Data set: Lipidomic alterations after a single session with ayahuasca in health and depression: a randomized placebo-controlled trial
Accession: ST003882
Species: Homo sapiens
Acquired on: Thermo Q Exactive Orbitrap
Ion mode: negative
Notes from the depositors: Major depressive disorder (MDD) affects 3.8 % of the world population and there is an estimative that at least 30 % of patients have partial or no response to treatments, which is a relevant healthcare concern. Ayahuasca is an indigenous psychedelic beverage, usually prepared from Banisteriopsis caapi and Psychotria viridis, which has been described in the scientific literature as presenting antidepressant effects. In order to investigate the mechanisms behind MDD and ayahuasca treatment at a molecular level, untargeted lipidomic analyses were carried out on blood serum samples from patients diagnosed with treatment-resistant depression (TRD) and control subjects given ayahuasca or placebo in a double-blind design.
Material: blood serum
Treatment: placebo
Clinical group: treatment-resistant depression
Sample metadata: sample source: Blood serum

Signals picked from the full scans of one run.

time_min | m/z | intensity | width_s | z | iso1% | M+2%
9.90 | 153.092 | 9.4e4 | 9 | - | - | -
9.91 | 313.931 | 3.3e5 | 53 | - | - | -
9.91 | 375.293 | 1.4e5 | 6 | - | - | -
9.91 | 603.306 | 1.3e5 | 22 | - | - | -
9.91 | 182.988 | 1.2e5 | 14 | - | - | -
9.91 | 405.213 | 9.6e4 | 11 | - | - | -
9.91 | 189.979 | 9.0e4 | 15 | - | - | -
9.91 | 447.223 | 8.7e4 | 5 | - | - | -
9.92 | 686.569 | 1.5e5 | 9 | - | - | -
9.92 | 563.284 | 1.5e5 | 22 | - | - | -
9.92 | 148.970 | 1.4e5 | 41 | - | - | -
9.92 | 677.609 | 1.2e5 | 4 | - | - | -
9.92 | 345.155 | 1.2e5 | 6 | - | - | -
9.94 | 465.334 | 2.2e5 | 6 | - | - | -
9.94 | 248.080 | 1.2e5 | 4 | - | - | -
9.94 | 659.370 | 1.1e5 | 10 | - | - | -
9.95 | 199.134 | 1.8e5 | 62 | - | - | -
9.95 | 245.997 | 1.2e5 | 9 | - | - | -
9.95 | 688.310 | 1.1e5 | 8 | - | - | -
9.95 | 309.032 | 1.1e5 | 5 | - | - | -
9.96 | 162.020 | 1.4e5 | 9 | - | - | -
9.96 | 490.250 | 1.4e5 | 10 | - | - | -
9.96 | 259.119 | 1.3e5 | 9 | - | - | -
9.97 | 467.286 | 1.8e5 | 8 | - | - | -
9.97 | 328.959 | 1.7e5 | 55 | - | - | -
9.97 | 407.265 | 1.5e5 | 4 | - | - | -
9.97 | 267.233 | 1.2e5 | 6 | - | - | -
9.97 | 155.108 | 1.2e5 | 9 | - | - | -
9.97 | 391.316 | 1.1e5 | 6 | - | - | -
9.97 | 275.026 | 1.1e5 | 7 | - | - | -
9.99 | 137.027 | 4.1e5 | 3 | - | - | -
9.99 | 653.583 | 2.7e5 | 9 | - | - | -
9.99 | 127.040 | 1.6e5 | 30 | - | - | -
9.99 | 346.878 | 1.3e5 | 32 | - | - | -
9.99 | 209.934 | 1.2e5 | 9 | - | - | -
9.99 | 301.129 | 1.1e5 | 16 | - | - | -
9.99 | 141.053 | 1.1e5 | 6 | - | - | -
10.00 | 209.004 | 1.4e5 | 9 | - | - | -
10.00 | 475.254 | 1.2e5 | 10 | - | - | -
10.01 | 301.011 | 1.2e5 | 6 | - | - | -
10.01 | 333.155 | 1.2e5 | 30 | - | - | -
10.01 | 659.550 | 1.2e5 | 17 | - | - | -
10.01 | 289.129 | 1.0e5 | 9 | - | - | -
10.03 | 619.567 | 1.6e5 | 19 | - | - | -
10.03 | 686.569 | 1.6e5 | 7 | - | - | -
10.03 | 403.197 | 1.6e5 | 31 | - | - | -
10.04 | 100.934 | 1.4e5 | 6 | - | - | -
10.04 | 227.129 | 1.4e5 | 5 | - | - | -
10.04 | 558.303 | 1.3e5 | 17 | - | - | -
10.04 | 116.929 | 9.8e4 | 6 | - | - | -
10.06 | 245.103 | 1.2e5 | 12 | - | - | -
10.07 | 433.208 | 1.4e5 | 19 | - | - | -
10.07 | 418.955 | 9.7e4 | 6 | - | - | -
10.08 | 437.276 | 1.8e5 | 32 | - | - | -
10.08 | 364.889 | 1.4e5 | 25 | - | - | -
10.08 | 465.352 | 1.3e5 | 10 | - | - | -
10.08 | 255.124 | 1.3e5 | 19 | - | - | -
10.08 | 315.181 | 1.2e5 | 9 | - | - | -
10.09 | 217.088 | 1.6e5 | 22 | - | - | -
10.09 | 225.113 | 1.4e5 | 8 | - | - | -
10.09 | 419.228 | 1.1e5 | 6 | - | - | -
10.10 | 157.050 | 1.5e5 | 56 | - | - | -
10.10 | 287.911 | 1.3e5 | 30 | - | - | -
10.12 | 621.582 | 3.0e5 | 22 | - | - | -
10.12 | 828.282 | 2.0e5 | 8 | - | - | -
10.12 | 762.599 | 1.9e5 | 9 | - | - | -
10.12 | 229.108 | 1.7e5 | 30 | - | - | -
10.12 | 507.478 | 1.7e5 | 6 | - | - | -
10.12 | 126.905 | 1.1e5 | 11 | - | - | -
10.13 | 409.405 | 3.5e5 | 24 | - | - | -
10.13 | 641.262 | 2.8e5 | 4 | - | - | -
10.13 | 319.034 | 2.1e5 | 22 | - | - | -
10.13 | 202.997 | 2.0e5 | 56 | - | - | -
10.13 | 303.145 | 1.9e5 | 9 | - | - | -
10.13 | 749.331 | 1.9e5 | 8 | - | - | -
10.13 | 354.013 | 1.7e5 | 6 | - | - | -
10.13 | 825.307 | 1.7e5 | 5 | - | - | -
10.13 | 285.207 | 1.5e5 | 4 | - | - | -
10.14 | 484.313 | 4.3e5 | 29 | - | - | -
10.14 | 611.365 | 2.5e5 | 5 | - | - | -
10.14 | 168.020 | 1.7e5 | 24 | - | - | -
10.14 | 698.329 | 1.5e5 | 8 | - | - | -
10.14 | 252.979 | 1.4e5 | 7 | - | - | -
10.14 | 294.179 | 1.4e5 | 3 | - | - | -
10.15 | 465.342 | 3.7e5 | 21 | - | - | -
10.15 | 819.312 | 1.9e5 | 7 | - | - | -
10.17 | 561.326 | 3.2e5 | 19 | - | - | -
10.17 | 804.263 | 2.2e5 | 4 | - | - | -
10.17 | 563.284 | 1.9e5 | 14 | - | - | -
10.17 | 431.030 | 1.9e5 | 14 | - | - | -
10.17 | 283.192 | 1.8e5 | 30 | - | - | -
10.17 | 441.018 | 1.7e5 | 17 | - | - | -
10.17 | 391.305 | 1.6e5 | 14 | - | - | -
10.17 | 465.041 | 1.3e5 | 7 | - | - | -
10.17 | 417.250 | 1.2e5 | 9 | - | - | -
10.18 | 357.192 | 2.8e5 | 9 | - | - | -
10.18 | 112.982 | 1.4e5 | 11 | - | - | -
10.18 | 537.017 | 1.4e5 | 7 | - | - | -
10.19 | 301.166 | 2.2e5 | 18 | - | - | -
10.19 | 486.310 | 1.9e5 | 27 | - | - | -
